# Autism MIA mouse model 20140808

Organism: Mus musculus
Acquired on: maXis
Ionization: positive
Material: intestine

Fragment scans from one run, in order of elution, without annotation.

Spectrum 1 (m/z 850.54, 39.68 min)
M/Z RelativeIntensity
131.09 24
146.98 64
183.12 16
184.07 46
185.08 17
238.23 16
256.10 20
271.25 17
340.56 17
441.23 17
447.34 16
471.11 16
521.66 15
602.55 17
645.49 16
648.51 18
667.47 40
668.48 24
669.50 25
671.52 20
672.56 16
695.50 21
713.16 19
723.62 16
724.50 27
745.56 16
749.52 19
780.56 24
781.15 19
804.54 34
805.55 24
809.64 20
817.54 17
830.55 16
847.64 15
850.54 100

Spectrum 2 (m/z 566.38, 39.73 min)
M/Z RelativeIntensity
65.09 34
101.13 27
112.08 31
123.11 27
125.00 23
132.05 27
136.08 25
184.07 100
185.08 41
200.59 25
279.10 20
293.15 32
294.93 24
311.18 27
361.17 36
375.19 20
392.21 36
430.91 29
430.94 24
433.93 26
435.30 35
435.32 33
436.31 50
467.41 24
495.32 26
499.21 45
548.37 21
548.40 28
563.33 24
563.38 24
563.45 30
564.34 29
564.54 21
564.64 24
564.85 24
566.37 48

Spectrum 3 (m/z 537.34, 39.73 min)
M/Z RelativeIntensity
91.57 11
97.36 13
150.04 15
166.09 21
183.73 17
184.07 20
192.22 16
226.95 15
246.12 14
262.25 25
263.13 14
263.25 13
264.29 14
280.26 12
299.14 13
313.20 16
328.22 13
330.20 14
339.18 14
361.26 15
407.28 12
463.28 11
486.43 13
488.08 16
504.82 13
518.48 13
518.52 13
519.29 13
520.52 21
530.93 16
530.99 15
534.84 14
535.30 15
535.35 16
537.33 100
537.41 16

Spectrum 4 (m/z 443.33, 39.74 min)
M/Z RelativeIntensity
88.85 4
98.51 29
142.79 22
155.11 20
228.88 4
237.07 21
259.70 16
309.19 30
365.76 21
374.29 32
375.29 19
381.86 32
403.35 27
437.88 6
440.31 23
441.26 28
441.30 20
441.36 21
443.33 100
443.38 36
443.71 16

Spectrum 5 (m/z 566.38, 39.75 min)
M/Z RelativeIntensity
47.86 25
125.00 40
135.10 43
159.55 29
162.68 35
165.16 33
183.00 29
184.07 100
184.18 40
251.06 24
282.08 35
292.19 22
297.20 33
379.17 29
425.32 33
430.91 24
435.25 36
435.30 31
436.31 23
438.45 25
447.19 27
497.36 29
499.39 31
514.43 27
533.32 36
546.53 20
547.36 32
553.43 25
562.40 24
563.28 33
563.35 23
563.41 23
563.52 33
566.37 67
566.43 25
566.45 35

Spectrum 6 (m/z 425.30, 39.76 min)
M/Z RelativeIntensity
55.95 40
126.13 44
173.88 24
205.38 31
221.13 31
233.66 46
234.59 37
271.23 62
300.03 21
323.22 49
329.45 41
331.27 33
370.18 53
384.10 37
384.18 49
408.34 47
423.19 29
423.27 41
425.21 39
425.31 100

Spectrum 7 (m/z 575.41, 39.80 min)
M/Z RelativeIntensity
89.24 26
92.48 18
104.11 38
135.00 23
176.15 19
178.38 45
184.07 23
186.07 19
206.64 38
323.19 23
326.96 29
327.17 32
372.22 19
377.23 26
392.81 18
426.39 32
436.25 21
439.34 31
442.21 19
442.34 43
472.34 35
489.35 25
504.26 29
554.48 30
559.87 18
572.42 17
572.51 24
573.29 16
573.34 31
573.37 23
573.41 29
573.44 23
575.41 100
575.46 23
575.53 41
575.67 19

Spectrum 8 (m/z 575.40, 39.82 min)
M/Z RelativeIntensity
114.06 31
250.18 16
250.76 17
257.90 20
262.24 27
303.20 18
318.54 22
323.25 28
324.21 22
329.00 23
335.21 25
429.31 21
449.24 20
451.21 14
499.28 22
503.04 16
507.37 27
509.19 28
511.34 31
527.11 15
537.32 15
539.40 23
571.84 22
572.02 34
572.38 22
573.24 22
573.32 23
573.40 26
573.54 25
573.83 46
573.88 24
575.29 25
575.42 100
575.48 52
575.56 17

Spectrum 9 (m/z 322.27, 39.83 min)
M/Z RelativeIntensity
57.73 23
98.54 10
101.11 20
105.02 19
141.14 6
150.52 15
207.03 21
211.12 13
225.04 16
226.12 15
264.27 30
271.73 20
320.24 14
322.19 7
322.27 100
322.32 14

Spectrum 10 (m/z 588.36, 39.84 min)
M/Z RelativeIntensity
146.98 44
165.17 42
181.03 32
191.18 22
224.91 23
228.58 21
245.01 45
307.96 22
327.18 22
338.23 53
339.30 22
389.32 41
393.35 27
443.35 44
485.25 26
506.25 35
523.15 21
526.25 30
526.34 23
542.31 26
565.95 22
571.44 23
583.26 30
585.37 26
585.44 26
585.74 28
586.35 32
586.42 40
586.51 33
586.53 29
586.54 35
588.37 100
588.42 26
588.49 40
588.54 26
588.62 30

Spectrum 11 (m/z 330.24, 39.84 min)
M/Z RelativeIntensity
79.56 23
102.05 21
209.11 23
226.25 21
238.77 8
240.45 20
240.54 15
240.65 19
241.24 6
241.26 15
248.93 20
250.98 10
306.04 3
310.30 10
313.23 19
328.38 26
330.11 19
330.25 100

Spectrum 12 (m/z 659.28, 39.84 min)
M/Z RelativeIntensity
139.11 44
146.99 27
184.07 40
226.96 30
267.14 27
309.13 27
310.13 44
323.20 36
323.34 48
374.34 34
385.22 28
415.17 27
450.20 28
451.34 28
471.22 37
475.32 27
489.99 46
490.25 34
510.28 37
515.40 38
517.39 32
526.19 38
527.30 38
529.30 32
545.31 27
549.33 33
598.39 43
601.39 29
655.44 34
656.39 27
657.37 44
657.44 29
657.55 33
659.28 100
659.36 33
659.59 27

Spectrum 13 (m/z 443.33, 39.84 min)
M/Z RelativeIntensity
84.60 4
133.10 24
135.93 27
187.59 4
198.12 29
213.16 24
221.05 19
281.14 41
321.23 31
360.38 27
372.19 25
373.20 18
373.52 7
374.30 26
377.27 35
378.40 18
427.51 14
427.70 12
427.86 12
428.28 11
440.30 20
440.35 24
441.29 86
441.44 16
443.20 17
443.33 100
443.38 16

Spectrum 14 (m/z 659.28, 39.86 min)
M/Z RelativeIntensity
123.12 17
149.09 16
163.15 16
173.11 22
239.23 13
305.27 18
323.18 27
323.20 17
341.12 14
377.26 18
379.20 16
391.20 13
458.17 15
471.13 14
476.33 14
481.42 15
489.25 14
490.26 14
516.42 14
529.29 15
554.21 12
559.53 16
565.22 17
575.38 15
597.37 14
656.40 13
656.49 17
656.55 18
657.34 14
659.06 22
659.29 100
659.39 14
659.46 22
659.52 13
659.62 21
659.68 16

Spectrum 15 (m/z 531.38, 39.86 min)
M/Z RelativeIntensity
119.77 3
136.57 3
145.10 17
190.89 20
210.02 15
254.65 27
272.14 13
324.19 16
367.34 22
406.88 13
445.39 27
446.11 11
456.27 13
461.73 31
472.36 10
488.22 21
490.42 18
501.28 14
528.19 20
528.39 19
529.30 14
529.35 20
529.36 17
529.41 48
531.29 16
531.37 100
531.39 65
531.48 24
531.52 19
531.63 11

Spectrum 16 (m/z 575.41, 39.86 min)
M/Z RelativeIntensity
113.21 26
124.94 30
226.96 26
234.10 16
237.17 37
238.19 9
255.02 26
264.13 28
276.13 22
297.02 4
299.34 20
374.20 29
374.31 20
376.45 11
377.54 8
377.78 11
385.35 12
386.88 14
405.25 17
469.18 19
469.69 21
487.27 24
508.31 18
513.29 6
533.38 15
572.43 10
573.31 22
573.35 18
573.41 61
573.49 10
575.11 16
575.28 16
575.36 22
575.42 100
575.51 16

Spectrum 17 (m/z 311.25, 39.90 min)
M/Z RelativeIntensity
58.13 19
105.07 32
129.88 25
142.17 14
145.50 7
146.26 17
147.06 10
165.55 18
200.03 3
221.14 19
265.75 12
266.28 15
267.30 13
267.50 10
267.75 7
268.78 5
309.11 30
309.13 19
309.16 24
309.24 18
309.31 23
311.16 20
311.25 100

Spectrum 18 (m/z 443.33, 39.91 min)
M/Z RelativeIntensity
76.20 9
109.53 24
120.08 11
124.67 2
160.58 17
199.75 11
207.03 15
218.88 7
349.05 13
355.49 17
370.75 12
373.21 57
373.26 15
374.18 8
374.22 24
374.32 11
375.08 10
375.30 15
375.34 4
377.26 13
378.28 15
380.94 15
401.01 14
425.60 13
441.13 17
441.20 17
441.28 15
441.31 32
441.42 12
443.23 21
443.33 100
443.38 13

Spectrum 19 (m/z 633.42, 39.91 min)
M/Z RelativeIntensity
184.07 30
198.14 23
253.96 23
262.96 29
265.15 24
272.16 23
272.20 32
276.05 26
296.18 18
304.16 28
319.39 21
327.14 17
337.05 29
361.20 23
384.22 17
393.08 22
425.66 21
433.45 17
467.36 34
471.34 23
473.26 24
480.22 23
493.40 18
502.59 32
517.21 17
554.32 20
558.24 20
611.24 28
613.53 23
618.62 30
630.27 29
631.43 39
633.15 27
633.32 21
633.42 100
633.47 43

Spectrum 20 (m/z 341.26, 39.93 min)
M/Z RelativeIntensity
78.78 24
102.12 30
116.62 4
134.98 23
181.15 44
185.08 42
202.32 28
246.23 18
284.60 13
290.19 31
291.01 15
305.24 25
305.29 25
323.33 42
325.15 22
339.36 10
341.12 17
341.19 29
341.26 100
341.30 29
341.36 31
341.55 11
341.63 9

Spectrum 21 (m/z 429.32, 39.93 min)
M/Z RelativeIntensity
67.10 3
70.89 3
130.50 22
179.11 25
194.99 12
268.97 3
278.19 21
280.12 16
315.12 18
367.37 3
386.25 17
389.29 21
408.27 19
426.29 21
427.22 28
427.29 45
427.34 34
427.39 19
429.23 19
429.26 19
429.32 100

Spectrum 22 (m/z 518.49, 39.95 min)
M/Z RelativeIntensity
92.91 31
110.19 34
166.09 37
204.69 15
205.12 36
219.20 35
262.26 63
268.71 5
351.27 33
386.27 34
387.30 26
429.32 24
443.37 32
445.19 12
457.27 29
477.28 35
496.81 19
497.34 21
500.49 33
502.55 35
512.05 13
515.37 35
516.31 21
516.36 29
518.38 100
518.48 37

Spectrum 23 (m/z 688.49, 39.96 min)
M/Z RelativeIntensity
96.34 17
165.17 50
184.07 35
237.23 42
238.62 44
283.04 25
297.23 40
301.28 42
311.25 31
341.20 24
361.13 42
363.91 26
373.23 27
458.36 26
527.49 32
536.38 21
547.47 100
547.51 27
548.48 57
548.65 22
549.49 26
573.41 21
602.61 27
615.36 25
619.39 27
647.05 17
685.35 39
685.42 26
685.51 37
686.37 33
686.42 55
686.51 34
688.39 21
688.48 42
688.54 22
688.69 31

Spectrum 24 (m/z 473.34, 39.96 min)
M/Z RelativeIntensity
68.62 6
101.84 6
132.11 36
194.12 28
199.17 47
216.49 6
227.21 37
259.93 30
327.15 24
405.99 13
459.31 6
470.29 30
471.26 20
471.33 36
473.35 100

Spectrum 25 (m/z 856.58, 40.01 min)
M/Z RelativeIntensity
63.46 23
76.30 23
98.60 26
99.22 23
105.83 22
135.43 21
146.98 88
172.12 21
184.08 68
185.07 22
261.93 27
262.05 35
373.23 22
411.18 22
471.31 26
516.24 27
651.52 31
652.53 33
653.12 23
669.46 36
673.52 34
674.59 35
678.54 21
791.40 26
797.51 35
799.51 22
806.43 28
853.55 100
854.54 22
854.58 46
854.69 22
856.19 23
856.20 29
856.22 37
856.29 22
856.58 100

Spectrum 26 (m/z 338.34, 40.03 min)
M/Z RelativeIntensity
95.75 43
149.13 56
163.58 8
203.43 8
269.87 44
299.17 46
303.31 78
313.80 60
323.07 8
323.25 39
336.28 53
336.34 24
338.35 100

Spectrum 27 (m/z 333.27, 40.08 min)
M/Z RelativeIntensity
58.07 7
204.17 31
211.21 25
240.26 31
242.98 13
243.92 33
249.21 16
254.25 17
278.27 24
287.68 4
313.24 24
330.26 36
331.22 20
331.28 31
331.34 38
333.16 20
333.21 20
333.28 100
333.34 34
333.66 11

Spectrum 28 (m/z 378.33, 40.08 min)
M/Z RelativeIntensity
66.95 15
117.83 27
141.08 23
148.81 28
168.07 30
195.13 16
211.07 22
213.16 23
213.25 19
267.23 16
309.30 22
316.23 17
373.32 14
375.23 22
375.31 29
376.31 25
378.27 89
378.33 100

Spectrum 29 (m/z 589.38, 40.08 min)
M/Z RelativeIntensity
146.98 29
236.19 19
300.14 19
303.18 19
304.18 19
313.28 12
327.29 20
370.32 19
379.30 20
453.18 22
481.27 14
489.29 3
499.38 11
505.84 3
519.17 16
521.63 15
525.30 10
525.47 21
542.46 15
547.62 12
571.30 18
578.79 10
586.45 30
586.53 16
586.57 12
587.31 21
587.37 16
587.43 20
587.49 17
589.26 19
589.39 100
589.54 19

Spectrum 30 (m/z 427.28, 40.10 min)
M/Z RelativeIntensity
66.90 40
91.35 35
131.09 26
149.06 40
164.51 25
166.09 41
169.42 16
177.09 26
185.08 40
190.30 40
274.19 33
289.28 12
314.05 16
373.20 13
387.23 15
395.12 26
417.23 43
424.31 25
425.29 32
425.31 35
425.38 31
427.28 100
427.37 33
427.40 35
427.67 12
